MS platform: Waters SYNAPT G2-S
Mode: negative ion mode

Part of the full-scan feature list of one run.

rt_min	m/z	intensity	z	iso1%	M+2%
2.92	292.123	1.5e3	-	-	-
2.92	449.204	1.4e3	-	-	-
2.92	300.019	1.3e3	-	-	-
2.92	304.048	1.0e3	-	-	-
2.92	301.166	9.9e2	-	-	-
2.92	435.224	9.6e2	-	-	-
2.92	223.062	8.6e2	-	-	-
2.92	247.018	6.7e2	-	-	-
2.92	459.187	5.2e2	-	-	-
2.92	404.171	4.5e2	-	-	-
2.92	262.111	4.3e2	-	-	-
2.94	463.090	3.6e3	-	-	-
2.94	194.082	3.3e3	-	-	-
2.94	849.285	1.5e3	-	-	-
2.94	230.140	1.2e3	-	-	-
2.94	847.267	8.8e2	-	-	-
2.96	477.104	4.5e3	-	-	-
2.96	565.029	2.4e3	1	28	-
2.96	204.067	2.0e3	-	-	-
2.96	236.096	1.9e3	-	-	-
2.96	273.171	1.9e3	-	-	-
2.96	545.006	1.4e3	-	-	-
2.96	513.067	1.2e3	-	-	-
2.96	461.110	1.2e3	-	-	-
2.96	432.102	1.1e3	-	-	-
2.96	191.020	1.1e3	-	-	-
2.96	193.050	1.1e3	-	-	-
2.96	389.146	6.3e2	-	-	-
2.96	241.050	6.1e2	-	-	-
2.96	183.103	5.5e2	-	-	-
2.98	599.074	4.5e3	-	-	-
2.98	307.141	1.8e3	-	-	-
2.98	807.238	1.1e3	-	-	-
2.98	240.043	1.0e3	-	-	-
2.98	457.117	1.0e3	-	-	-
2.98	483.035	8.9e2	-	-	-
2.98	415.146	8.1e2	-	-	-
2.98	501.105	6.7e2	-	-	-
2.98	225.055	6.7e2	-	-	-
2.98	313.166	5.0e2	-	-	-
